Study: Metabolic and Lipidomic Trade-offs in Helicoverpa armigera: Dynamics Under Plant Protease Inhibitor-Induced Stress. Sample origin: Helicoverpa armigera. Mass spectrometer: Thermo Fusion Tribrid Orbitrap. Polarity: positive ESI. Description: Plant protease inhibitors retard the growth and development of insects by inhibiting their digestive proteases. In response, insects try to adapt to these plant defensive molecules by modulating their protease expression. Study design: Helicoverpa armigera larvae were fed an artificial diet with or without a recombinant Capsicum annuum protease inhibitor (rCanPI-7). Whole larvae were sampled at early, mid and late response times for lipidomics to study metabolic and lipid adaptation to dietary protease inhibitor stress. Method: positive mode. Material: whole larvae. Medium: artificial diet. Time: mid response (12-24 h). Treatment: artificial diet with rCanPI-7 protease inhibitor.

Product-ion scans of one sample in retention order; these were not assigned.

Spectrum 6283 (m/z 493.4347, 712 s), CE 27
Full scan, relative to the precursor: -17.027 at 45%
Abundant (>40%): 209.106,208.104,207.100
Less abundant (10-40%): 476.406,434.395,210.108
Low abundance (<10%): 166.093,165.090,150.098,112.120,111.116,98.104,97.101,83.085

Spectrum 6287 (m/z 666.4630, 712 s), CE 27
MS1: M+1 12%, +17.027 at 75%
Abundant (>40%): 554.334,553.332,498.272,497.269
Less abundant (10-40%): 610.397,552.329,496.266,442.210,441.207
Low abundance (<10%): 666.459,609.394,495.263,440.203,385.145

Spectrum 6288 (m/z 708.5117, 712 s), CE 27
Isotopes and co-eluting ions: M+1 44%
Abundant (>40%): 607.387,551.325,495.263
Less abundant (10-40%): 663.449
Low abundance (<10%): 552.329,439.201

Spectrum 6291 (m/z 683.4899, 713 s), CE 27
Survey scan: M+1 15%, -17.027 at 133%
Abundant (>40%): 666.459,610.397,554.335,553.332,498.272,497.269
Less abundant (10-40%): 609.394,552.329,496.266
Low abundance (<10%): 608.390,495.262,442.210,441.207,440.205

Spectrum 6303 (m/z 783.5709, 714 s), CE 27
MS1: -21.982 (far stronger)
Abundant (>40%): 184.072
Less abundant (10-40%): 783.565,724.491,600.499,578.519,185.076,146.981,86.096
Low abundance (<10%): 599.497,577.515

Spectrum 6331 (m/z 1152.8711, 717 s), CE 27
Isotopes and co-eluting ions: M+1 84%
Abundant (>40%): 663.450,607.388,551.325
Less abundant (10-40%): 495.263
Low abundance (<10%): 439.201

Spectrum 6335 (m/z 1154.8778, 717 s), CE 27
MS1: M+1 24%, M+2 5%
Abundant (>40%): 665.456,664.453,609.394,608.391,607.388,552.329,551.325
Less abundant (10-40%): 663.450,553.332,497.269,496.266,495.263
Low abundance (<10%): 440.204,439.201

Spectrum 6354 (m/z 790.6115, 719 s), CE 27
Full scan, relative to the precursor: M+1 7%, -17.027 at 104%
Abundant (>40%): 186.077,185.076,184.072
Low abundance (<10%): 790.607,605.545,187.080,124.999,86.096

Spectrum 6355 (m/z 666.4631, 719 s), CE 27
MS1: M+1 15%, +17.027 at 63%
Abundant (>40%): 554.335,553.332,498.272,497.269
Less abundant (10-40%): 610.397,552.328,496.266,442.210,441.207
Low abundance (<10%): 666.460,609.395,495.263,440.203,385.145

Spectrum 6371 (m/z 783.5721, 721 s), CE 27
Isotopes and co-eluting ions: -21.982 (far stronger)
Abundant (>40%): 184.072
Less abundant (10-40%): 600.499,185.076,146.981
Low abundance (<10%): 783.566,724.491,599.497,578.519,124.999,86.096

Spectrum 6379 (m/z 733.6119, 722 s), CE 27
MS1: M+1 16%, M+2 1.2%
Abundant (>40%): 184.072
Less abundant (10-40%): 185.076
Low abundance (<10%): 186.076,86.096

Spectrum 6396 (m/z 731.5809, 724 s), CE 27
Abundant (>40%): 184.072
Low abundance (<10%): 590.556,86.096

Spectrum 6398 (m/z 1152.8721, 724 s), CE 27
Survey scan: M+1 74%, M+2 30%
Abundant (>40%): 663.450,607.388,551.325
Less abundant (10-40%): 495.263
Low abundance (<10%): 439.200

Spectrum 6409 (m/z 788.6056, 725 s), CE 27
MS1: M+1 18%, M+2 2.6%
Abundant (>40%): 184.072
Less abundant (10-40%): 185.076
Low abundance (<10%): 186.077,86.096

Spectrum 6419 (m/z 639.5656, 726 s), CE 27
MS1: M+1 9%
Abundant (>40%): 604.525,341.294,340.292,339.277,338.275
Less abundant (10-40%): 342.296,337.272,95.085,81.070
Low abundance (<10%): 602.520,121.101,109.101,97.101,83.085

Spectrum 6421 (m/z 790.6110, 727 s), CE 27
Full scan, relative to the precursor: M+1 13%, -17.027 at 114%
Abundant (>40%): 186.077,185.076,184.072
Low abundance (<10%): 790.609,605.546,187.080,124.999,86.096

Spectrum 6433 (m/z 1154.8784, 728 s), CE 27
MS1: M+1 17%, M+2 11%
Abundant (>40%): 665.456,664.453,609.394,608.391,607.388,552.328,551.325
Less abundant (10-40%): 663.451,589.532,588.529,553.332,497.270,496.266,495.263

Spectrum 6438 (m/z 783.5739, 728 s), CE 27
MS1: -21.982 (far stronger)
Abundant (>40%): 184.072
Less abundant (10-40%): 600.500,185.076,146.981
Low abundance (<10%): 783.565,724.490,578.518,124.999,86.096

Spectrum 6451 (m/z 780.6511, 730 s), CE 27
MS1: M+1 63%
Abundant (>40%): 600.568,234.220,184.072
Less abundant (10-40%): 597.482,147.116,135.116,121.101,119.085,109.101,107.085,105.069,95.085,93.069,81.070

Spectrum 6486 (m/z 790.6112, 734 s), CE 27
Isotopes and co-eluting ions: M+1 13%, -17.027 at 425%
Abundant (>40%): 186.077,185.076,184.072
Low abundance (<10%): 790.612,605.546,187.080,86.096

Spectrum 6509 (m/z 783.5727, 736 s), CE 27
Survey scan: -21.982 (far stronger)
Abundant (>40%): 184.072
Less abundant (10-40%): 600.499,185.076,146.981
Low abundance (<10%): 783.565,724.491,599.498,578.519,86.096

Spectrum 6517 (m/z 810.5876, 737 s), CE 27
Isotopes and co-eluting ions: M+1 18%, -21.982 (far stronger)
Abundant (>40%): 751.510,627.518,184.072,146.981
Less abundant (10-40%): 810.583,626.515,625.513,605.537,86.096
Low abundance (<10%): 750.508,604.534,148.985,147.984,87.099

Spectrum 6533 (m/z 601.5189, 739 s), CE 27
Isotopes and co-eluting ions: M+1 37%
Abundant (>40%): 601.516
Less abundant (10-40%): 440.379,384.316,383.313,135.116,123.116,121.101,109.101,97.101,95.085,83.085,81.069
Low abundance (<10%): 265.251,263.235

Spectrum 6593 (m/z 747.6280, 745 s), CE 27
Abundant (>40%): 606.550,184.072
Less abundant (10-40%): 185.076
Low abundance (<10%): 605.547,186.076,95.085,86.096

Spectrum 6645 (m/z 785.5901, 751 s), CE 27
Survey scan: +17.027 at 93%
Abundant (>40%): 184.072
Less abundant (10-40%): 185.076
Low abundance (<10%): 86.096

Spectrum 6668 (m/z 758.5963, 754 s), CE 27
Abundant (>40%): 184.072
Less abundant (10-40%): 617.583
Low abundance (<10%): 421.325,339.278,338.275,337.272,185.076,86.096,85.101

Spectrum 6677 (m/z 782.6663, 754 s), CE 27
Abundant (>40%): 184.072
Low abundance (<10%): 599.498,577.515,149.132,147.116,146.981,135.116,121.101,119.085,109.101,107.085,95.085,86.096,81.070

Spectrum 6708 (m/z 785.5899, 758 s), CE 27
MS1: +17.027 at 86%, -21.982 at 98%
Abundant (>40%): 184.072
Less abundant (10-40%): 185.076
Low abundance (<10%): 146.981,86.096

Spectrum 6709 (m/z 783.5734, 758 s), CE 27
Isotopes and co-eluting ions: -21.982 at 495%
Abundant (>40%): 184.072
Less abundant (10-40%): 185.076
Low abundance (<10%): 600.503,147.116,146.981,121.101,109.101,107.085,95.085,86.096

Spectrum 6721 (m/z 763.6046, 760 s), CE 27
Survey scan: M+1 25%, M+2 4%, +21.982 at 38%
Abundant (>40%): 184.072
Less abundant (10-40%): 185.076
Low abundance (<10%): 86.096

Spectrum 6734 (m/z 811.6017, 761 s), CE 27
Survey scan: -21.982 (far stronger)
Abundant (>40%): 752.522,628.530,146.981
Less abundant (10-40%): 811.596,627.528,606.550,86.096
Low abundance (<10%): 751.519,605.546,468.253,467.250,184.072,147.984,87.099

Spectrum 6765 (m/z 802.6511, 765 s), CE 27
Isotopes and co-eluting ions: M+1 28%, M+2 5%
Abundant (>40%): 184.072
Less abundant (10-40%): 185.076
Low abundance (<10%): 622.609,124.999,86.096

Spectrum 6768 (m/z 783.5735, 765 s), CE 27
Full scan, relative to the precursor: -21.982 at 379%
Abundant (>40%): 184.072
Less abundant (10-40%): 185.076
Low abundance (<10%): 724.551,600.558,600.502,599.555,578.519,335.256,146.981,86.096

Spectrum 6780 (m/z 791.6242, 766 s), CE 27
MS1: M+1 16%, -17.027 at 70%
Abundant (>40%): 184.072
Less abundant (10-40%): 186.076,185.076
Low abundance (<10%): 791.622,187.080,86.096

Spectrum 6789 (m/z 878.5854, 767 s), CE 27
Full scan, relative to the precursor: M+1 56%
Abundant (>40%): 810.593,751.520,627.528,146.981
Less abundant (10-40%): 605.546,86.096
Low abundance (<10%): 549.484,547.468,467.250,90.064

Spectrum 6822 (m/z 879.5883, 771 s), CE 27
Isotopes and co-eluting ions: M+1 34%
Abundant (>40%): 811.596,752.523,628.531,146.981
Less abundant (10-40%): 627.528,606.549,86.096
Low abundance (<10%): 810.595,751.522,605.547,550.486,548.475,148.846,148.836

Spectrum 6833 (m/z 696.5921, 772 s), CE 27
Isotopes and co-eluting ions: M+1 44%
Abundant (>40%): 161.132,159.116,149.132,147.116,135.116,133.100,123.116,121.101,119.085,109.101,107.085,95.085,93.069,81.070

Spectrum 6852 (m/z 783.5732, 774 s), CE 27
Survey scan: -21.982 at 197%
Abundant (>40%): 184.072
Less abundant (10-40%): 185.076
Low abundance (<10%): 724.551,600.559,600.502,146.981,86.096

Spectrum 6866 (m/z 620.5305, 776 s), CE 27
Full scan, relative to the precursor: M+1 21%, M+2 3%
Abundant (>40%): 620.527
Less abundant (10-40%): 236.236
Low abundance (<10%): 602.583,590.584,264.267,262.251,254.246,235.224,234.220,224.236,95.085

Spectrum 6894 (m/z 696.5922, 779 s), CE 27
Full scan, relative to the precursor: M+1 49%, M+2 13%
Abundant (>40%): 161.131,159.116,149.132,147.116,135.116,133.100,123.116,121.100,119.085,109.101,107.085,95.085,93.069,81.069

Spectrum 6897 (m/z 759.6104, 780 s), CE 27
Abundant (>40%): 184.072
Low abundance (<10%): 86.096

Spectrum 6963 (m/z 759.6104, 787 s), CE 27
Abundant (>40%): 184.072
Low abundance (<10%): 86.096

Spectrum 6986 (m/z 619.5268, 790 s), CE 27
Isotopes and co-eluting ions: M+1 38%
Abundant (>40%): 619.523
Low abundance (<10%): 235.223,234.220

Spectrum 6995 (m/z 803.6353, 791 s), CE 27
Abundant (>40%): 184.072
Low abundance (<10%): 185.076,86.096

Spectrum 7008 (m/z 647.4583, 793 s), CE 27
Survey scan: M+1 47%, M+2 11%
Abundant (>40%): 647.457
Less abundant (10-40%): 441.290
Low abundance (<10%): 591.394,403.238,385.227,347.175,291.113,189.163,147.116

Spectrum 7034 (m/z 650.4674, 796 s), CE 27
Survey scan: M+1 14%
Abundant (>40%): 650.464
Low abundance (<10%): 632.631,594.402,593.398,444.299,443.295,442.293,350.184,349.181,348.178,338.340,337.271,335.256,292.116

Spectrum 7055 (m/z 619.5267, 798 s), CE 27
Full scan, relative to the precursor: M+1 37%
Abundant (>40%): 619.523
Low abundance (<10%): 601.572,235.223,234.220

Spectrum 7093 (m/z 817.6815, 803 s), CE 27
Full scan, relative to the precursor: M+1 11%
Abundant (>40%): 198.083,197.080,184.072
Less abundant (10-40%): 199.085,186.076,185.076
Low abundance (<10%): 149.132,123.116,121.101,109.101,107.085,95.085,86.096,81.070

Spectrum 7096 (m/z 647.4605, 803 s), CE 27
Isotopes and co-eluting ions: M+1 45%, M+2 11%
Abundant (>40%): 647.455
Less abundant (10-40%): 441.289
Low abundance (<10%): 591.393,403.237,385.227,347.175,291.113,189.163,147.116

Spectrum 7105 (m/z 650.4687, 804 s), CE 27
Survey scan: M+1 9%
Abundant (>40%): 650.465
Low abundance (<10%): 632.629,594.402,593.398,444.298,443.295,442.292,350.184,349.181,348.178,338.339,337.272,335.256,147.116

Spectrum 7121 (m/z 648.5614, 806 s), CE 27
Abundant (>40%): 442.292,441.289
Less abundant (10-40%): 592.396,386.230,348.178,347.175,147.116
Low abundance (<10%): 385.227,291.112

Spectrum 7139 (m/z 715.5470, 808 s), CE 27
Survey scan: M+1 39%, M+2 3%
Abundant (>40%): 647.554
Low abundance (<10%): 90.976

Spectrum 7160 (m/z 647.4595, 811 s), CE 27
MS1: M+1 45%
Abundant (>40%): 647.455
Less abundant (10-40%): 441.289
Low abundance (<10%): 591.392,403.237,385.226,347.175,291.112,189.163,147.116

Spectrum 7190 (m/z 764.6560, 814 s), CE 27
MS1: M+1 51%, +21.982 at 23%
Abundant (>40%): 184.072,159.116,149.132,147.116,135.116,123.116,121.101,109.101,107.085,95.085,81.070
Less abundant (10-40%): 161.132,133.100,119.085

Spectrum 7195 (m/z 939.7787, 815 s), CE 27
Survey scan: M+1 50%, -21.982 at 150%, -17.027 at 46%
Abundant (>40%): 657.502,337.233
Less abundant (10-40%): 659.517,655.487,335.216
Low abundance (<10%): 656.490,641.506,625.516,621.532,606.548,603.526,336.221,121.101,95.085

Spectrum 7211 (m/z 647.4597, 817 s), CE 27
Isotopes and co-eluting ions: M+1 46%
Abundant (>40%): 647.455
Less abundant (10-40%): 441.289
Low abundance (<10%): 591.393,403.237,385.227,347.175,291.113,189.163,147.116

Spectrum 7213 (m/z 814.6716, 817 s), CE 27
Abundant (>40%): 184.072
Less abundant (10-40%): 197.080
Low abundance (<10%): 95.085,86.096,81.070

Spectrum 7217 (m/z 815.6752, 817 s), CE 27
Abundant (>40%): 184.072
Less abundant (10-40%): 197.080,185.076
Low abundance (<10%): 815.663,198.083,124.999,109.101,95.085,86.096,81.070

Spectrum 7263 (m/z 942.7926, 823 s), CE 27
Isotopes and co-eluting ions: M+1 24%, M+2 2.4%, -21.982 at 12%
Abundant (>40%): 645.540,599.499
Less abundant (10-40%): 617.508,615.495,603.532,601.514,337.271,337.233,277.214,121.100,109.101,95.085,93.069,81.069

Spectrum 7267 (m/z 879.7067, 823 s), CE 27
Abundant (>40%): 879.698
Low abundance (<10%): 811.596,639.491,637.478,628.530,606.477,599.457,578.582,564.503,561.482,550.553,319.222,293.209,95.085

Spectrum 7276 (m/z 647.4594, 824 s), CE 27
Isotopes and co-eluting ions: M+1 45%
Abundant (>40%): 647.455
Less abundant (10-40%): 441.289
Low abundance (<10%): 591.392,403.237,385.226,347.175,291.112,189.163,147.116

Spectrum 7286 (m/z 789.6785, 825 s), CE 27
Abundant (>40%): 184.072
Less abundant (10-40%): 185.076
Low abundance (<10%): 86.096

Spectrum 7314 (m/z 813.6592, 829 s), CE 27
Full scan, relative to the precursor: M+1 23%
Abundant (>40%): 197.080
Less abundant (10-40%): 198.083,149.132,109.101,95.085,81.070
Low abundance (<10%): 237.111,163.147,147.116,135.116,123.116,121.101,107.085,93.069

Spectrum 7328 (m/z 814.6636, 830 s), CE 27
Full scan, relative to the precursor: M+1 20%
Abundant (>40%): 198.083,197.080,184.072
Less abundant (10-40%): 149.132,121.101,109.101,95.085,81.070
Low abundance (<10%): 517.422,199.085,147.116,135.116,123.116,107.085

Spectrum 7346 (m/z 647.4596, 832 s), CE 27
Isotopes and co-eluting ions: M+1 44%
Abundant (>40%): 647.455
Less abundant (10-40%): 441.289
Low abundance (<10%): 591.392,479.268,385.226,347.175,291.113,189.163,147.116

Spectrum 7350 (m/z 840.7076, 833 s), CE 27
Abundant (>40%): 599.500,543.437,184.072
Less abundant (10-40%): 597.484,571.469,545.453,337.272,263.235,189.163,123.116,121.101,109.101,95.085,81.070

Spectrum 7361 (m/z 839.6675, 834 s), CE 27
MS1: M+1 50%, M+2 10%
Abundant (>40%): 594.513,566.482,524.472,523.469
Less abundant (10-40%): 656.563,593.510,576.503,565.479,548.472,547.469,146.981,109.101,95.085,81.070

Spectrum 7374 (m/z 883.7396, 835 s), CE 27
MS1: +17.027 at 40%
Abundant (>40%): 197.080
Less abundant (10-40%): 198.083
Low abundance (<10%): 599.500,273.183,154.061,151.074,149.132,135.116,123.116,121.101,109.101,107.085,95.085,81.069

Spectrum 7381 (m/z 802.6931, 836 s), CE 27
Abundant (>40%): 184.072
Less abundant (10-40%): 505.422,185.076
Low abundance (<10%): 599.499,559.468,545.453,186.076,135.116,109.101,95.085,86.096,81.069

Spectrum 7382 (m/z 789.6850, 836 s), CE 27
Abundant (>40%): 184.072
Low abundance (<10%): 185.076,86.096

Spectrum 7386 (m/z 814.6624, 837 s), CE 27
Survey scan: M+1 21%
Abundant (>40%): 197.080,184.072
Less abundant (10-40%): 198.083,109.101,95.085,81.070
Low abundance (<10%): 601.515,199.084,163.147,149.132,135.116,123.116,121.101,107.085

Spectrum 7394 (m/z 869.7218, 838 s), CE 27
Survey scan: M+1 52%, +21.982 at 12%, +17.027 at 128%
Abundant (>40%): 869.714
Less abundant (10-40%): 184.072
Low abundance (<10%): 641.506,615.492,613.476,600.504,587.462,571.467,549.484,321.238,319.222,293.206,185.076,86.096

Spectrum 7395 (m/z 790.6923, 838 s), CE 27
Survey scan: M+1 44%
Abundant (>40%): 184.072
Less abundant (10-40%): 545.453,493.422
Low abundance (<10%): 601.515,573.484,547.469,519.438,491.406,185.076,121.100,109.101,95.085,86.096,81.070

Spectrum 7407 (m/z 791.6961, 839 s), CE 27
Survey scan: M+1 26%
Abundant (>40%): 184.072
Less abundant (10-40%): 602.518,574.488,548.472,546.456,520.440,494.425,493.422,185.076
Low abundance (<10%): 547.469,519.438,492.410,109.101,95.085

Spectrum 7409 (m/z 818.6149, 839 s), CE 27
Abundant (>40%): 818.606,601.506,521.444,520.441,184.072
Less abundant (10-40%): 600.503,519.437,185.076,109.101,95.085,81.069
Low abundance (<10%): 599.499,264.238,263.235

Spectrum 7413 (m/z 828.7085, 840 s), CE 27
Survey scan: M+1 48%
Abundant (>40%): 571.468,531.438,184.072
Less abundant (10-40%): 599.499,573.483,559.468,533.453,337.272,135.116,123.116,121.100,109.101,95.085,81.070

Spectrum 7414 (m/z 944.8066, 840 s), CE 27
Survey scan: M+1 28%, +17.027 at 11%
Abundant (>40%): 647.556,645.541,601.514
Less abundant (10-40%): 646.545,631.559,629.542,617.509,599.498,597.487,261.221,135.116,109.101,95.085,81.069

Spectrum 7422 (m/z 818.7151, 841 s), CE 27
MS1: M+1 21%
Abundant (>40%): 601.506,521.444,520.441,184.072
Less abundant (10-40%): 600.503,519.437,185.076,109.101,95.085,81.070
Low abundance (<10%): 573.475,549.475,264.239,263.235

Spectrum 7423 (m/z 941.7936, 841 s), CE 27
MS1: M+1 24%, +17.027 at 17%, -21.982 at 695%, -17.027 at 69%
Abundant (>40%): 873.687,644.528,614.483
Less abundant (10-40%): 630.550,616.500,484.138,407.156,407.124,407.086,161.132,135.116,109.100,95.085,81.069

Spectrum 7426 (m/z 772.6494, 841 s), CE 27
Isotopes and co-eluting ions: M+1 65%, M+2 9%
Abundant (>40%): 143.015
Less abundant (10-40%): 184.072,115.021
Low abundance (<10%): 413.305,161.026,89.005

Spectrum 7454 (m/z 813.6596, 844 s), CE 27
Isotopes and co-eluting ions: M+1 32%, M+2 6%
Abundant (>40%): 197.080
Less abundant (10-40%): 198.083,109.101,95.085,81.070
Low abundance (<10%): 237.110,184.072,163.147,149.132,147.116,135.116,123.116,121.100,107.085

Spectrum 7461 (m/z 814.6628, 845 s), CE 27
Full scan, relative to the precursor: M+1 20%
Abundant (>40%): 184.072
Less abundant (10-40%): 198.083,197.080
Low abundance (<10%): 199.085,163.147,149.132,135.116,123.116,121.101,109.101,107.085,95.085,86.096,81.070

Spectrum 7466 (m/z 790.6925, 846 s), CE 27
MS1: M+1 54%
Abundant (>40%): 184.072
Less abundant (10-40%): 547.469,545.453,519.438,493.422
Low abundance (<10%): 601.515,575.500,573.484,517.422,491.406,185.076,109.101,95.085,81.070

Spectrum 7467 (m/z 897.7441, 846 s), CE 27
Abundant (>40%): 897.739
Less abundant (10-40%): 600.496,599.491
Low abundance (<10%): 641.503,640.495,615.488,602.509,601.507,598.487,321.239,320.226,319.223,95.085,81.070

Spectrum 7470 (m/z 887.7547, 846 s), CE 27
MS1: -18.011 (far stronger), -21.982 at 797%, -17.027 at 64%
Abundant (>40%): 602.519,600.503
Less abundant (10-40%): 601.515,599.499,339.287,95.085,81.070
Low abundance (<10%): 604.535,340.291,337.272,263.235,135.116,121.101,109.101

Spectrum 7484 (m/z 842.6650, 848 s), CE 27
Abundant (>40%): 599.500,545.453,184.072
Less abundant (10-40%): 597.484,547.469,95.085
Low abundance (<10%): 573.484,337.271,263.235,135.116,123.116,121.101,109.101,81.070

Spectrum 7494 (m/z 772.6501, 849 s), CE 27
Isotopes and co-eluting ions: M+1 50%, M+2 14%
Abundant (>40%): 184.072,143.015
Less abundant (10-40%): 115.021
Low abundance (<10%): 413.306,207.100,161.026,89.005

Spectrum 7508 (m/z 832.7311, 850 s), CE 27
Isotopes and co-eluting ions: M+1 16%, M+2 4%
Abundant (>40%): 601.506,535.460,534.456
Less abundant (10-40%): 600.503,533.453,184.072,123.116,109.101,95.085,81.070
Low abundance (<10%): 599.500,575.492,264.238,263.235

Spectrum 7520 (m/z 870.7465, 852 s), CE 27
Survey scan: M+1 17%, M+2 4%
Abundant (>40%): 601.507,600.503,573.476,572.472
Less abundant (10-40%): 599.496,575.493,574.487,571.468,135.116,123.116,121.101,109.101,95.085,81.069

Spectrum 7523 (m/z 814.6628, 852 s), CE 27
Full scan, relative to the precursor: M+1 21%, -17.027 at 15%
Abundant (>40%): 184.072
Less abundant (10-40%): 198.083,197.079
Low abundance (<10%): 199.084,163.147,149.132,135.116,123.116,121.100,109.101,107.085,95.085,86.096,81.069

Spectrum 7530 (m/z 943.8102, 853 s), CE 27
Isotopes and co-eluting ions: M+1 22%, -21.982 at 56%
Abundant (>40%): 646.543,645.542,630.550,629.546,616.497,95.085,81.069
Less abundant (10-40%): 632.566,615.494,279.230,277.214,149.131,135.116,109.101
